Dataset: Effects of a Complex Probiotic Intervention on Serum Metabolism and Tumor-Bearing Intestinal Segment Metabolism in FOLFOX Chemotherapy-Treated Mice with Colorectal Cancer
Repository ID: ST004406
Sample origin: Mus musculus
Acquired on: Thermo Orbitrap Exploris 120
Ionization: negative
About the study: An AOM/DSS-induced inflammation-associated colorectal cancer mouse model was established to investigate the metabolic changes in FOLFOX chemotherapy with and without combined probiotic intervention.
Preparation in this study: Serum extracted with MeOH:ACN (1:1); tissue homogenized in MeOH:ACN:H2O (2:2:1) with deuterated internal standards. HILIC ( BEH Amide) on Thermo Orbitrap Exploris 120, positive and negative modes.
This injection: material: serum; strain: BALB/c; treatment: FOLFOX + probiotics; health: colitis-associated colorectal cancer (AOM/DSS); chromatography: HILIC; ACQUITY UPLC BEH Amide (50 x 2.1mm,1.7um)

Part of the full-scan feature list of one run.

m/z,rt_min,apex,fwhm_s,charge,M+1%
1089.277,4.73,2.1e4,9,-,-
101.024,4.74,3.6e5,11,-,-
236.064,4.74,2.9e4,25,-,-
176.044,4.74,2.2e4,19,-,-
425.080,4.76,8.8e4,18,-,-
967.688,4.76,4.5e4,12,-,-
960.967,4.76,3.3e4,5,2,98
239.039,4.77,9.0e4,36,-,-
194.917,4.77,2.5e4,7,-,-
447.062,4.77,2.0e4,13,-,-
205.035,4.78,4.8e4,24,-,-
298.931,4.78,2.1e4,32,-,-
282.957,4.78,2.0e4,36,-,-
611.143,4.81,3.8e4,19,-,-
1088.777,4.81,3.3e4,16,-,-
213.085,4.82,5.5e4,14,-,-
133.014,4.85,5.5e5,24,-,-
154.062,4.85,2.9e5,44,-,-
191.008,4.85,3.8e4,26,-,-
191.029,4.85,3.2e4,30,-,-
337.039,4.85,2.0e4,31,-,-
131.082,4.86,1.9e5,19,1,8
111.008,4.86,1.7e5,27,1,7
293.996,4.86,5.2e4,29,-,-
216.059,4.86,4.4e4,13,-,-
305.047,4.86,3.5e4,18,-,-
283.255,4.86,2.9e4,35,-,-
194.917,4.86,2.8e4,8,-,-
968.246,4.86,2.1e4,5,-,-
294.992,4.87,2.0e5,31,1,8
967.800,4.87,4.8e4,8,-,-
118.998,4.87,3.2e4,33,-,-
255.106,4.88,4.9e4,28,-,-
258.081,4.88,2.8e4,26,-,-
328.026,4.88,2.3e4,34,-,-
177.040,4.88,2.0e4,47,-,-
145.098,4.91,2.7e5,3,-,-
173.104,4.91,2.4e5,21,1,8
178.972,4.91,2.9e4,35,-,-
253.987,4.91,2.1e4,24,-,-
278.999,4.94,5.5e4,23,-,-
357.973,4.94,2.0e4,20,-,-
96.969,4.95,1.5e5,30,-,-
230.075,4.95,7.7e4,29,-,-
299.169,4.95,2.1e4,12,-,-
145.098,4.96,4.1e5,8,1,7
398.123,4.96,8.3e4,25,1,24
320.047,4.96,4.1e4,24,-,-
270.002,4.96,3.6e4,32,-,-
78.959,4.96,2.7e4,31,-,-
296.919,4.96,2.7e4,28,-,-
278.000,4.97,4.6e5,31,-,-
313.185,4.97,2.7e4,16,-,-
330.031,4.99,6.0e4,26,-,-
348.041,4.99,5.4e4,28,-,-
229.979,4.99,2.3e4,25,-,-
227.101,5.00,9.9e4,25,-,-
319.062,5.00,8.4e4,21,-,-
307.956,5.00,5.0e4,22,-,-
265.056,5.00,2.4e4,14,-,-
355.977,5.01,1.9e5,27,-,-
325.966,5.01,1.2e5,24,1,21
433.954,5.01,4.2e4,19,-,-
247.989,5.02,4.1e5,25,-,-
356.170,5.02,5.8e4,46,-,-
496.159,5.02,3.0e4,14,-,-
307.150,5.02,2.6e4,24,-,-
469.160,5.02,2.2e4,25,-,-
141.016,5.04,6.7e5,4,-,-
279.996,5.04,4.0e4,20,-,-
191.010,5.04,3.2e4,25,-,-
313.930,5.05,1.5e6,36,-,-
391.907,5.05,4.3e5,33,-,-
315.926,5.05,1.7e5,36,-,-
237.950,5.05,1.6e5,41,-,-
295.919,5.05,1.3e5,31,-,-
403.943,5.05,4.6e4,21,1,34
356.977,5.05,3.9e4,63,-,-
125.024,5.05,2.4e4,48,-,-
103.040,5.06,3.5e5,45,-,-
373.897,5.06,9.6e4,28,-,-
237.957,5.06,3.6e4,37,-,-
385.933,5.06,2.8e4,21,-,-
160.061,5.06,2.0e4,55,-,-
98.024,5.07,5.0e4,45,-,-
161.913,5.07,3.9e4,27,-,-
191.055,5.07,2.5e4,48,-,-
248.988,5.09,4.1e4,18,1,23
134.894,5.09,3.3e4,29,-,-
249.986,5.09,2.9e4,23,-,-
385.006,5.09,2.1e4,31,-,-
88.988,5.10,3.7e5,4,-,-
116.035,5.10,2.2e4,45,-,-
393.903,5.11,7.3e4,33,-,-
82.954,5.11,7.2e4,36,-,-
117.928,5.11,6.8e4,27,-,-
244.960,5.11,4.5e4,48,-,-
116.928,5.12,5.8e5,26,-,-
156.998,5.14,2.0e4,33,-,-
372.970,5.15,1.0e5,13,-,-
